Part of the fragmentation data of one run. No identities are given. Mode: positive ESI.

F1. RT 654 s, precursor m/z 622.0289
[205.928 0.04]
[226.971 0.05]
[228.908 0.04]
[247.927 0.05]
[265.945 0.04]
[274.934 0.06]
[292.923 0.05]
[341.301 0.04]
[411.980 0.05]
[475.989 0.05]
[477.990 0.14]
[540.008 0.09]
[619.331 0.04]
[622.030 1.00]

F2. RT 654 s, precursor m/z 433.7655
[86.095 0.27]
[125.000 0.43]
[163.017 0.15]
[166.063 0.17]
[167.017 0.16]
[167.036 0.15]
[184.074 1.00]
[189.005 0.18]
[229.036 0.37]
[263.060 0.17]
[267.084 0.21]
[358.172 0.22]
[360.191 0.21]
[361.169 0.23]

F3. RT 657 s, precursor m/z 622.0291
[184.068 0.07]
[212.917 0.04]
[230.928 0.05]
[265.954 0.05]
[290.931 0.05]
[329.954 0.06]
[331.952 0.08]
[393.971 0.08]
[413.958 0.06]
[415.971 0.05]
[539.998 0.17]
[619.411 0.05]
[620.409 0.07]
[622.032 1.00]

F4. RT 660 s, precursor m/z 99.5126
[79.001 0.11]
[79.991 0.03]
[83.998 0.04]
[84.994 0.03]
[88.005 0.66]
[89.001 0.10]
[97.010 1.00]
[98.008 0.09]

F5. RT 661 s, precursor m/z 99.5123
[79.000 0.12]
[83.999 0.02]
[84.945 0.02]
[88.005 0.45]
[89.002 0.16]
[97.009 1.00]
[98.008 0.17]

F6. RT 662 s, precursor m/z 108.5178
[79.023 0.31]
[87.083 0.09]
[88.003 0.38]
[89.002 0.24]
[97.011 0.98]
[98.015 1.00]
[106.016 0.63]

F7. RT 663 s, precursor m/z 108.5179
[80.940 0.25]
[85.940 0.17]
[93.000 0.19]
[94.010 0.30]
[96.001 0.22]
[97.010 1.00]
[97.103 0.09]
[98.013 0.20]
[106.012 0.06]
[107.010 0.24]

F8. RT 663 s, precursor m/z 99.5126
[78.999 0.20]
[88.005 0.46]
[89.000 0.05]
[97.010 1.00]
[98.007 0.30]

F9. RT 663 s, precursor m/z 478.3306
[95.089 0.32]
[165.097 0.24]
[184.072 0.28]
[197.078 0.31]
[201.018 0.32]
[237.073 0.24]
[267.149 0.28]
[300.166 0.26]
[355.170 0.24]
[364.912 0.33]
[435.304 0.24]
[442.375 0.25]
[466.733 0.26]
[478.324 1.00]

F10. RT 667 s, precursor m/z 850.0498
[124.998 0.12]
[184.074 1.00]
[185.073 0.12]
[186.078 0.08]
[245.934 0.11]
[291.940 0.06]
[359.961 0.07]
[451.953 0.06]
[524.257 0.06]
[635.979 0.06]
[808.005 0.58]
[809.019 0.15]
[846.642 0.07]
[850.050 0.14]

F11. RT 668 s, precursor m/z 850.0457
[125.001 0.11]
[184.075 1.00]
[185.077 0.25]
[254.958 0.06]
[295.940 0.07]
[478.324 0.08]
[504.345 0.11]
[552.522 0.06]
[578.520 0.07]
[807.998 0.75]
[809.002 0.17]
[846.627 0.08]
[848.518 0.09]
[850.041 0.08]

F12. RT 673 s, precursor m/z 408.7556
[86.097 0.93]
[124.998 0.44]
[144.991 0.49]
[163.014 0.79]
[166.066 0.38]
[181.032 0.58]
[183.028 0.37]
[184.075 1.00]
[187.005 0.42]
[189.005 0.61]
[213.042 0.40]
[337.163 0.67]
[339.181 0.52]
[354.198 0.73]

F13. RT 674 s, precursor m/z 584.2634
[211.086 0.07]
[211.123 0.04]
[212.095 0.05]
[212.130 0.05]
[225.103 0.06]
[227.119 0.07]
[239.119 0.05]
[240.126 0.06]
[271.146 0.04]
[284.115 0.05]
[286.132 0.17]
[299.140 1.00]
[300.143 0.15]
[584.267 0.30]

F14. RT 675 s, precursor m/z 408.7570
[86.098 0.46]
[167.042 0.35]
[184.074 1.00]
[185.011 0.71]
[189.006 0.68]
[191.003 0.45]
[197.066 0.39]
[199.017 0.37]
[203.019 0.55]
[237.114 0.42]
[264.271 0.37]
[337.172 0.53]
[339.176 0.59]
[357.199 0.60]

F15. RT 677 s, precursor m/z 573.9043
[123.030 0.13]
[124.840 0.14]
[184.072 0.47]
[189.007 0.30]
[213.037 0.16]
[283.944 0.13]
[339.183 0.20]
[357.194 0.42]
[359.185 0.20]
[473.745 0.14]
[478.333 1.00]
[479.345 0.24]
[504.349 0.19]
[525.190 0.15]

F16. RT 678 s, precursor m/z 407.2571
[86.097 1.00]
[125.000 0.92]
[163.017 0.43]
[170.995 0.27]
[184.074 0.83]
[185.010 0.62]
[185.075 0.28]
[189.005 0.68]
[262.253 0.42]
[339.179 0.33]
[354.198 0.83]
[357.197 0.47]
[358.192 0.41]
[359.192 0.30]

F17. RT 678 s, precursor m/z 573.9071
[212.966 0.09]
[269.844 0.09]
[279.128 0.09]
[354.196 0.13]
[357.194 0.25]
[358.185 0.10]
[359.175 0.11]
[361.175 0.09]
[419.244 0.14]
[431.306 0.10]
[478.332 1.00]
[479.333 0.40]
[541.251 0.09]
[570.535 0.09]

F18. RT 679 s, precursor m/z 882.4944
[86.100 0.14]
[91.056 0.15]
[155.008 0.14]
[163.027 0.29]
[184.069 0.71]
[237.116 0.18]
[283.999 0.46]
[305.982 1.00]
[349.167 0.17]
[355.904 0.17]
[411.225 0.22]
[478.334 0.36]
[627.548 0.29]
[882.503 0.94]

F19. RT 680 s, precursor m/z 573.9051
[135.115 0.15]
[140.981 0.13]
[184.071 0.25]
[264.276 0.13]
[333.680 0.14]
[357.194 0.27]
[359.190 0.17]
[405.783 0.15]
[408.760 0.24]
[419.257 0.19]
[478.326 1.00]
[479.337 0.19]
[487.158 0.17]
[504.342 0.20]

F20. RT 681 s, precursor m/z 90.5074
[78.999 0.38]
[88.005 1.00]
[88.508 0.09]
[89.001 0.28]

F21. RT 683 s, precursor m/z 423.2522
[174.989 0.58]
[177.005 0.22]
[184.075 0.41]
[185.009 0.27]
[189.008 0.24]
[341.189 0.22]
[343.200 0.31]
[359.210 0.85]
[377.226 1.00]
[378.220 0.40]
[395.232 0.71]
[397.230 0.35]
[400.242 0.31]
[402.233 0.19]

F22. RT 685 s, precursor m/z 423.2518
[159.002 0.24]
[174.989 0.29]
[184.074 1.00]
[184.987 0.24]
[185.009 0.27]
[189.005 0.20]
[205.020 0.21]
[341.198 0.26]
[359.215 0.49]
[361.203 0.23]
[377.220 0.38]
[395.235 0.69]
[397.230 0.33]
[400.235 0.45]

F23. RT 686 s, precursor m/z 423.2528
[123.039 0.42]
[163.017 0.33]
[177.991 0.30]
[184.074 1.00]
[199.031 0.31]
[237.117 0.31]
[343.198 0.36]
[359.207 0.32]
[377.224 0.72]
[395.238 0.64]
[396.233 0.39]
[401.254 0.32]
[421.202 0.32]
[421.291 0.84]

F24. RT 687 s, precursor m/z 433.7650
[86.095 0.26]
[124.999 0.25]
[140.985 0.19]
[142.979 0.32]
[163.018 0.19]
[172.012 0.18]
[184.072 1.00]
[197.014 0.19]
[263.057 0.19]
[267.074 0.22]
[277.076 0.20]
[358.167 0.34]
[360.183 0.21]
[363.156 0.20]

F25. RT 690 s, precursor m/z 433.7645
[154.996 0.37]
[157.989 0.24]
[160.012 0.23]
[163.017 0.50]
[164.995 0.35]
[167.013 0.30]
[174.986 0.21]
[184.076 1.00]
[185.011 0.22]
[185.076 0.35]
[239.011 0.26]
[262.252 0.32]
[361.173 0.26]
[363.157 0.23]

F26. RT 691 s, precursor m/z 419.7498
[86.095 0.99]
[125.002 0.35]
[131.002 0.37]
[140.986 0.49]
[142.999 0.31]
[163.014 0.40]
[184.074 1.00]
[186.982 0.25]
[199.030 0.40]
[207.070 0.31]
[235.028 0.30]
[263.070 0.26]
[361.168 0.62]
[373.195 0.30]

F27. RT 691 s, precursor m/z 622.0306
[184.073 0.08]
[225.047 0.05]
[247.934 0.07]
[266.999 0.06]
[269.934 0.08]
[393.956 0.06]
[413.973 0.06]
[477.988 0.11]
[540.004 0.13]
[558.018 0.10]
[618.497 0.08]
[619.316 0.05]
[619.418 0.07]
[622.032 1.00]

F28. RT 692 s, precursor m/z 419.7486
[86.096 0.37]
[125.001 1.00]
[131.004 0.39]
[140.985 0.56]
[163.016 0.95]
[184.074 0.97]
[186.985 0.40]
[189.013 0.74]
[191.001 0.68]
[203.023 0.56]
[209.077 0.51]
[227.025 0.42]
[229.031 0.42]
[361.166 0.85]

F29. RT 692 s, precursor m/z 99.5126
[76.994 0.03]
[78.998 0.16]
[83.994 0.05]
[88.004 0.42]
[89.000 0.04]
[93.001 0.03]
[97.010 1.00]
[98.006 0.22]

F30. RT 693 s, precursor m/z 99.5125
[78.997 0.11]
[79.996 0.10]
[83.997 0.05]
[84.945 0.03]
[88.004 0.46]
[89.000 0.12]
[89.986 0.02]
[93.003 0.05]
[97.009 1.00]
[98.010 0.04]

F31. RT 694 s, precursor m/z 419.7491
[86.096 0.31]
[125.001 0.35]
[140.986 0.26]
[163.018 0.35]
[184.076 1.00]
[184.989 0.26]
[185.077 0.25]
[189.004 0.37]
[201.004 0.21]
[211.027 0.20]
[223.029 0.20]
[225.022 0.19]
[229.037 0.31]
[361.168 0.42]

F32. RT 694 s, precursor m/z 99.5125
[76.937 0.02]
[79.000 0.15]
[83.997 0.04]
[84.992 0.03]
[88.005 0.72]
[89.004 0.20]
[97.009 1.00]
[97.970 0.05]
[98.007 0.47]

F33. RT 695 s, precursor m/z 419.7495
[86.096 0.20]
[124.998 0.44]
[163.013 0.25]
[182.989 0.20]
[184.073 1.00]
[189.005 0.21]
[199.028 0.16]
[213.010 0.19]
[227.025 0.23]
[229.041 0.19]
[241.034 0.22]
[253.079 0.17]
[361.164 0.18]
[363.164 0.15]

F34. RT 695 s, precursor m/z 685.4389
[97.066 0.11]
[113.073 0.12]
[118.084 0.11]
[125.001 0.13]
[172.991 0.10]
[180.990 0.10]
[184.073 0.12]
[198.922 0.09]
[237.118 0.20]
[438.815 0.16]
[461.801 0.12]
[651.429 0.12]
[664.651 0.09]
[685.441 1.00]

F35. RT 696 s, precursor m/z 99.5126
[88.005 0.65]
[89.003 0.16]
[97.010 1.00]
[98.007 0.17]

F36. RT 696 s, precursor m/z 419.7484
[86.096 0.37]
[104.106 0.17]
[125.001 0.23]
[131.004 0.12]
[140.982 0.18]
[154.961 0.12]
[163.018 0.27]
[183.030 0.13]
[184.075 1.00]
[184.987 0.19]
[185.077 0.22]
[211.030 0.23]
[358.169 0.14]
[359.176 0.14]

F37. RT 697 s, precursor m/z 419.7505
[86.097 0.28]
[125.002 0.11]
[163.015 0.30]
[165.019 0.16]
[181.026 0.14]
[184.075 1.00]
[203.020 0.18]
[211.030 0.12]
[213.038 0.11]
[223.027 0.18]
[225.004 0.12]
[243.033 0.21]
[249.042 0.17]
[362.182 0.11]

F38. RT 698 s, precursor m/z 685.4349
[109.028 0.13]
[137.043 0.08]
[173.981 0.08]
[177.960 0.09]
[184.072 0.22]
[272.829 0.09]
[335.208 0.11]
[371.110 0.09]
[377.154 0.08]
[486.724 0.14]
[602.796 0.13]
[647.209 0.09]
[682.370 0.09]
[685.432 1.00]

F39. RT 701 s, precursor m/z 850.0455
[86.095 0.08]
[125.002 0.15]
[184.073 1.00]
[185.079 0.16]
[269.222 0.08]
[504.340 0.10]
[563.950 0.08]
[577.529 0.16]
[599.502 0.10]
[675.984 0.14]
[807.907 0.09]
[808.005 0.62]
[809.038 0.08]
[846.636 0.16]

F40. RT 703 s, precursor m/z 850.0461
[125.002 0.09]
[184.074 1.00]
[185.084 0.08]
[295.974 0.09]
[446.296 0.08]
[478.326 0.14]
[504.340 0.10]
[577.524 0.25]
[675.978 0.14]
[782.576 0.09]
[808.003 0.95]
[809.000 0.12]
[846.627 0.13]
[850.055 0.08]

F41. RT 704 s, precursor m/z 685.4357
[139.077 0.15]
[141.118 0.13]
[149.045 0.19]
[176.973 0.14]
[188.038 0.15]
[216.029 0.17]
[268.015 0.19]
[288.200 0.17]
[311.293 0.15]
[356.073 0.14]
[361.023 0.14]
[429.092 0.15]
[683.295 0.15]
[685.444 1.00]

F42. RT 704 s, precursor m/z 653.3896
[137.010 0.07]
[192.026 0.07]
[211.105 0.08]
[225.072 0.08]
[268.125 0.09]
[295.140 0.07]
[301.168 0.10]
[363.180 0.07]
[390.169 0.09]
[436.202 0.07]
[437.110 0.10]
[541.240 0.08]
[651.502 0.08]
[653.387 1.00]

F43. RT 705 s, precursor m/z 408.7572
[86.095 0.15]
[125.000 0.20]
[130.999 0.10]
[174.990 0.13]
[184.073 1.00]
[189.007 0.15]
[199.030 0.14]
[205.016 0.12]
[262.255 0.23]
[264.267 0.27]
[339.183 0.16]
[341.185 0.11]
[354.199 0.16]
[357.200 0.17]

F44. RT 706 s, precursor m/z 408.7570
[81.068 0.11]
[86.097 0.21]
[163.017 0.13]
[174.992 0.27]
[184.073 1.00]
[185.009 0.19]
[199.006 0.10]
[203.020 0.13]
[223.102 0.11]
[262.252 0.23]
[337.167 0.13]
[339.186 0.25]
[354.188 0.13]
[357.187 0.15]

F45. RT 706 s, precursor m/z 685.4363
[137.060 0.08]
[184.071 0.11]
[185.073 0.08]
[209.078 0.09]
[279.159 0.07]
[294.859 0.07]
[321.244 0.10]
[389.051 0.09]
[554.290 0.08]
[598.953 0.10]
[679.349 0.07]
[682.445 0.09]
[683.333 0.08]
[685.441 1.00]

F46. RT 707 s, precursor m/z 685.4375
[123.041 0.08]
[149.045 0.08]
[175.980 0.10]
[183.134 0.08]
[184.073 0.13]
[228.166 0.10]
[269.097 0.08]
[272.978 0.08]
[295.154 0.07]
[305.146 0.08]
[366.164 0.08]
[486.762 0.08]
[594.772 0.08]
[685.440 1.00]

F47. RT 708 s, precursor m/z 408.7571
[86.097 0.40]
[124.999 0.17]
[132.995 0.08]
[163.017 0.16]
[174.991 0.23]
[184.074 1.00]
[186.997 0.10]
[189.008 0.23]
[201.022 0.12]
[203.023 0.12]
[262.252 0.21]
[337.175 0.12]
[354.201 0.11]
[357.195 0.14]

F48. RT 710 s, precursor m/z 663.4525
[123.048 0.20]
[193.009 0.22]
[249.149 0.24]
[307.113 0.29]
[327.077 0.65]
[383.134 0.32]
[384.138 0.31]
[439.204 0.74]
[495.262 1.00]
[551.334 0.37]
[607.384 0.47]
[607.430 0.46]
[608.396 0.42]
[663.447 0.98]

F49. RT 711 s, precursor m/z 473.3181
[102.060 0.14]
[132.102 0.14]
[211.096 0.19]
[219.067 0.13]
[249.070 0.72]
[264.029 0.15]
[268.165 0.14]
[280.931 0.13]
[305.132 0.67]
[361.196 1.00]
[362.198 0.14]
[417.260 0.85]
[471.321 0.14]
[473.318 0.64]

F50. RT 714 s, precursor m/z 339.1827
[83.085 0.71]
[100.079 0.43]
[111.119 0.38]
[125.134 0.34]
[128.110 0.43]
[156.977 0.37]
[174.995 0.42]
[184.166 0.37]
[189.011 1.00]
[195.069 0.43]
[213.038 0.35]
[273.306 0.42]
[298.153 0.36]
[301.130 0.46]

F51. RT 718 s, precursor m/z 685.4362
[138.072 0.04]
[184.071 0.05]
[293.152 0.03]
[297.167 0.02]
[341.012 0.03]
[355.074 0.03]
[401.211 0.03]
[453.214 0.02]
[531.349 0.03]
[541.247 0.03]
[555.340 0.03]
[662.188 0.02]
[682.356 0.04]
[685.438 1.00]

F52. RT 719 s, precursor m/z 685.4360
[131.070 0.03]
[184.076 0.06]
[213.051 0.04]
[347.820 0.03]
[354.196 0.03]
[355.076 0.06]
[356.077 0.04]
[390.853 0.03]
[421.752 0.03]
[465.282 0.04]
[522.141 0.03]
[549.214 0.03]
[572.165 0.03]
[685.434 1.00]

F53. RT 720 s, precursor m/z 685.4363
[123.051 0.09]
[181.082 0.07]
[184.075 0.09]
[224.060 0.06]
[254.254 0.06]
[282.039 0.06]
[353.150 0.11]
[357.069 0.11]
[367.737 0.08]
[389.194 0.07]
[405.109 0.08]
[434.217 0.06]
[496.269 0.06]
[685.432 1.00]

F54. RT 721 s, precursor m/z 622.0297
[228.910 0.05]
[245.933 0.04]
[254.917 0.05]
[269.933 0.05]
[331.956 0.06]
[339.252 0.13]
[413.971 0.04]
[417.305 0.04]
[455.980 0.05]
[476.009 0.04]
[540.005 0.11]
[619.485 0.19]
[620.489 0.15]
[622.028 1.00]

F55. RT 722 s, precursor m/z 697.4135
[133.097 0.08]
[155.033 0.08]
[184.074 0.62]
[205.122 0.08]
[223.059 0.08]
[229.102 0.10]
[249.147 0.12]
[271.048 0.09]
[271.152 0.11]
[323.162 0.08]
[463.220 0.09]
[595.659 0.08]
[611.324 0.10]
[697.421 1.00]

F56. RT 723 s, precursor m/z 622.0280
[186.018 0.03]
[186.965 0.04]
[229.925 0.03]
[244.925 0.03]
[246.985 0.03]
[331.949 0.06]
[339.250 0.07]
[393.969 0.11]
[477.986 0.07]
[540.004 0.06]
[558.015 0.04]
[619.489 0.15]
[620.443 0.05]
[622.028 1.00]

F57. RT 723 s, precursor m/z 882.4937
[104.109 0.13]
[124.998 0.14]
[143.007 0.11]
[184.072 0.48]
[268.003 0.11]
[283.996 0.19]
[305.978 1.00]
[306.982 0.18]
[413.120 0.11]
[506.359 0.11]
[627.539 0.29]
[628.537 0.11]
[880.474 0.45]
[882.496 0.39]

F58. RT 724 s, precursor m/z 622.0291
[124.051 0.03]
[195.070 0.03]
[245.934 0.11]
[274.934 0.03]
[287.944 0.03]
[331.950 0.04]
[393.957 0.05]
[501.726 0.03]
[540.003 0.04]
[540.982 0.03]
[558.025 0.04]
[619.497 0.18]
[620.492 0.05]
[622.030 1.00]

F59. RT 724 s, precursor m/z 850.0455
[86.094 0.07]
[125.002 0.09]
[184.074 1.00]
[185.074 0.11]
[277.967 0.07]
[293.979 0.10]
[299.921 0.09]
[463.911 0.09]
[504.342 0.07]
[577.520 0.07]
[675.979 0.09]
[808.002 0.81]
[808.994 0.21]
[850.057 0.12]

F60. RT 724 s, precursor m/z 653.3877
[133.084 0.08]
[189.007 0.07]
[207.967 0.08]
[281.141 0.07]
[307.159 0.08]
[311.101 0.10]
[368.979 0.08]
[389.711 0.09]
[391.194 0.14]
[398.972 0.08]
[421.295 0.07]
[467.054 0.07]
[510.211 0.09]
[653.388 1.00]

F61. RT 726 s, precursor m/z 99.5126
[78.999 0.20]
[84.994 0.08]
[88.005 0.63]
[89.003 0.09]
[92.949 0.06]
[97.010 1.00]
[98.006 0.14]

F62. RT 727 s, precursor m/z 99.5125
[79.001 0.21]
[84.993 0.07]
[88.005 0.89]
[89.005 0.20]
[97.010 1.00]
[98.008 0.24]

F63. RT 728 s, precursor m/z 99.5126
[78.998 0.05]
[79.997 0.05]
[88.004 1.00]
[89.002 0.17]
[97.009 0.91]
[98.009 0.14]

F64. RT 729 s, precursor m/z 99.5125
[78.999 0.18]
[79.995 0.06]
[83.999 0.12]
[88.005 1.00]
[89.002 0.33]
[90.001 0.05]
[97.009 0.73]
[98.007 0.20]

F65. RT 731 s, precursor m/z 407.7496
[81.071 0.12]
[86.096 0.31]
[125.001 0.29]
[140.990 0.13]
[163.015 0.11]
[170.996 0.21]
[176.998 0.13]
[184.075 1.00]
[189.008 0.21]
[262.254 0.13]
[334.173 0.11]
[337.168 0.75]
[338.168 0.18]
[339.166 0.17]

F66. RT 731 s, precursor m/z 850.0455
[86.098 0.10]
[125.000 0.08]
[163.015 0.07]
[184.074 1.00]
[360.951 0.08]
[502.325 0.08]
[504.344 0.13]
[552.350 0.07]
[603.539 0.10]
[675.990 0.09]
[808.004 0.51]
[808.991 0.07]
[846.635 0.11]
[850.054 0.12]

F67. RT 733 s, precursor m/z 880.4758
[104.106 0.35]
[124.996 0.09]
[163.016 0.13]
[184.074 0.71]
[246.907 0.21]
[283.999 0.10]
[305.982 1.00]
[306.982 0.21]
[441.236 0.12]
[504.355 0.12]
[681.461 0.10]
[877.484 0.11]
[878.531 0.10]
[880.483 0.57]

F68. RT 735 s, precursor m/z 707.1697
[184.073 0.71]
[197.079 0.10]
[225.042 0.25]
[299.060 0.09]
[300.061 0.16]
[355.079 0.12]
[359.031 0.10]
[372.105 0.13]
[373.098 0.11]
[431.077 0.10]
[445.122 0.10]
[703.557 0.13]
[704.574 0.16]
[707.168 1.00]

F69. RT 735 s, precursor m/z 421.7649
[86.097 0.47]
[157.017 0.18]
[163.015 0.30]
[174.994 0.17]
[181.025 0.24]
[184.073 0.63]
[187.005 0.17]
[189.006 0.18]
[197.072 0.17]
[199.002 0.15]
[335.146 0.16]
[337.168 1.00]
[338.178 0.27]
[421.760 0.21]

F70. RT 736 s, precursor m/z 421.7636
[86.095 0.35]
[125.000 0.39]
[163.020 0.23]
[167.037 0.20]
[184.073 0.86]
[189.004 0.37]
[190.997 0.34]
[203.020 0.27]
[335.155 0.20]
[337.167 1.00]
[338.172 0.24]
[339.170 0.20]
[365.202 0.23]
[421.760 0.24]

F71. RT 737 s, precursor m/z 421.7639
[81.068 0.14]
[152.996 0.17]
[163.014 0.22]
[170.999 0.15]
[184.072 0.77]
[184.986 0.15]
[189.005 0.14]
[199.027 0.21]
[203.021 0.19]
[258.009 0.20]
[337.168 1.00]
[338.172 0.20]
[339.166 0.35]
[341.161 0.17]

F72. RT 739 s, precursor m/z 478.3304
[97.066 0.12]
[125.096 0.10]
[184.928 0.13]
[258.009 0.10]
[271.061 0.13]
[293.141 0.10]
[363.252 0.10]
[364.162 0.16]
[378.944 0.13]
[392.198 0.11]
[407.197 0.11]
[451.222 0.15]
[476.280 0.20]
[478.334 1.00]

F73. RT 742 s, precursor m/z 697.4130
[123.085 0.06]
[131.069 0.05]
[132.088 0.05]
[137.134 0.05]
[140.047 0.05]
[149.095 0.08]
[184.072 0.18]
[188.035 0.05]
[225.109 0.06]
[227.132 0.05]
[441.279 0.05]
[447.179 0.05]
[535.705 0.05]
[697.412 1.00]

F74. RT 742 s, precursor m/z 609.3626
[118.084 0.06]
[155.066 0.07]
[199.099 0.06]
[248.043 0.06]
[249.139 0.07]
[278.121 0.06]
[283.005 0.06]
[287.145 0.09]
[311.291 0.06]
[333.132 0.09]
[337.122 0.07]
[371.100 0.07]
[604.820 0.06]
[609.364 1.00]

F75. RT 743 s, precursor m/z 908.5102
[104.109 0.08]
[184.074 0.18]
[257.964 0.07]
[268.009 0.08]
[269.008 0.08]
[283.998 0.35]
[305.980 1.00]
[306.987 0.13]
[504.341 0.06]
[566.221 0.06]
[630.621 0.07]
[893.581 0.06]
[906.500 0.15]
[908.510 0.53]

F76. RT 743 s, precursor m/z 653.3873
[83.048 0.05]
[151.127 0.06]
[157.085 0.06]
[227.086 0.08]
[239.123 0.06]
[253.113 0.06]
[282.277 0.15]
[287.255 0.05]
[304.035 0.06]
[343.096 0.06]
[349.173 0.06]
[453.858 0.05]
[561.544 0.06]
[653.385 1.00]

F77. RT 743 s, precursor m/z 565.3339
[193.049 0.06]
[207.097 0.06]
[209.073 0.07]
[216.062 0.06]
[282.276 0.17]
[306.133 0.06]
[310.316 0.08]
[334.163 0.08]
[355.072 0.07]
[389.828 0.09]
[477.254 0.06]
[527.471 0.07]
[563.264 0.08]
[565.335 1.00]

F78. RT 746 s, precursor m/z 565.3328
[98.068 0.06]
[99.045 0.06]
[108.015 0.07]
[123.041 0.10]
[181.052 0.06]
[187.027 0.07]
[282.282 0.07]
[308.290 0.05]
[310.313 0.08]
[321.229 0.04]
[327.338 0.05]
[464.719 0.05]
[562.365 0.06]
[565.335 1.00]

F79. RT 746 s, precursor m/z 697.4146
[86.095 0.07]
[99.049 0.05]
[113.963 0.05]
[170.121 0.05]
[184.071 0.22]
[217.193 0.05]
[231.140 0.06]
[271.119 0.07]
[413.748 0.05]
[459.235 0.05]
[502.322 0.05]
[558.657 0.05]
[695.471 0.06]
[697.421 1.00]

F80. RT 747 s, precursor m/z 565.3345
[117.963 0.06]
[181.080 0.07]
[261.185 0.06]
[267.123 0.08]
[281.294 0.06]
[282.276 0.15]
[309.173 0.06]
[310.310 0.07]
[324.107 0.07]
[386.259 0.07]
[423.198 0.08]
[476.161 0.06]
[547.363 0.06]
[565.337 1.00]

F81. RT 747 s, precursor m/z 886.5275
[184.072 1.00]
[265.990 0.33]
[268.005 0.74]
[283.999 0.95]
[285.000 0.31]
[305.980 0.70]
[429.100 0.28]
[506.362 0.35]
[603.541 0.46]
[625.515 0.38]
[627.532 0.56]
[786.603 0.35]
[882.526 0.34]
[884.536 0.31]

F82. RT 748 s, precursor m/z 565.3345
[98.073 0.30]
[127.112 0.39]
[168.099 0.34]
[178.980 0.33]
[201.040 0.34]
[210.146 0.31]
[223.960 0.37]
[262.114 0.41]
[282.279 0.31]
[310.307 1.00]
[335.197 0.30]
[416.981 0.33]
[507.378 0.39]
[563.325 0.38]

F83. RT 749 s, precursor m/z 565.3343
[99.041 0.05]
[125.022 0.05]
[191.024 0.07]
[201.007 0.06]
[211.090 0.09]
[278.009 0.05]
[282.278 0.09]
[284.283 0.10]
[301.163 0.06]
[310.305 0.09]
[393.286 0.07]
[459.389 0.06]
[489.412 0.06]
[565.331 1.00]

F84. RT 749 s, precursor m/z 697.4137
[125.057 0.04]
[175.128 0.04]
[198.995 0.04]
[273.135 0.04]
[315.098 0.04]
[315.138 0.04]
[375.708 0.04]
[377.231 0.04]
[394.402 0.06]
[483.266 0.04]
[564.287 0.04]
[619.295 0.05]
[695.567 0.04]
[697.414 1.00]

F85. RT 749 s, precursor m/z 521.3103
[86.063 0.06]
[117.093 0.07]
[137.132 0.06]
[167.057 0.05]
[183.096 0.05]
[221.113 0.07]
[239.164 0.05]
[288.114 0.07]
[367.142 0.05]
[438.150 0.05]
[457.066 0.05]
[459.221 0.07]
[519.299 0.08]
[521.310 1.00]

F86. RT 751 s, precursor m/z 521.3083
[99.049 0.06]
[102.077 0.07]
[141.089 0.06]
[187.096 0.05]
[226.988 0.05]
[235.821 0.05]
[315.176 0.06]
[477.257 0.07]
[478.161 0.05]
[490.990 0.05]
[504.351 0.06]
[519.156 0.05]
[519.343 0.07]
[521.308 1.00]

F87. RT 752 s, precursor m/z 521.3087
[107.083 0.07]
[115.077 0.07]
[122.012 0.09]
[125.097 0.06]
[132.053 0.06]
[167.060 0.06]
[182.053 0.08]
[184.072 0.07]
[197.076 0.06]
[331.232 0.10]
[353.154 0.07]
[436.296 0.06]
[519.316 0.11]
[521.309 1.00]

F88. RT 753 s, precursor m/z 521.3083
[85.103 0.05]
[86.095 0.05]
[99.045 0.06]
[139.112 0.06]
[184.075 0.11]
[255.166 0.06]
[265.773 0.07]
[309.108 0.07]
[321.130 0.05]
[457.865 0.05]
[506.392 0.06]
[519.313 0.08]
[519.454 0.05]
[521.308 1.00]

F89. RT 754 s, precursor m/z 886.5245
[86.097 0.21]
[184.074 1.00]
[265.989 0.24]
[267.996 0.26]
[281.984 0.30]
[284.000 0.72]
[305.980 0.39]
[306.980 0.32]
[502.321 0.21]
[507.370 0.22]
[603.517 0.27]
[627.546 0.19]
[882.488 0.18]
[883.488 0.33]

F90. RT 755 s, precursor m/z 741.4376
[124.051 0.03]
[125.001 0.11]
[135.117 0.03]
[184.074 1.00]
[185.080 0.03]
[239.092 0.02]
[300.066 0.03]
[308.302 0.02]
[355.076 0.03]
[359.034 0.02]
[369.348 0.02]
[603.535 0.09]
[604.542 0.02]
[741.442 0.34]

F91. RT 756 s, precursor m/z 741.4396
[86.097 0.04]
[95.085 0.03]
[104.107 0.02]
[125.000 0.08]
[148.067 0.02]
[184.073 1.00]
[185.077 0.05]
[254.177 0.02]
[299.054 0.02]
[603.541 0.06]
[604.543 0.04]
[741.448 0.25]

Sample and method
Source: Homo sapiens
MS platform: maXis 4G
Preparation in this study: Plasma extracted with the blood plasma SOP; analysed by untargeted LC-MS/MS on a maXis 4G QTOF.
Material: blood plasma
Clinical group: healthy
Dataset: Nobel twin study blood plasma
Keywords: blood, serum, twins, NAFLD, Cirrhosis
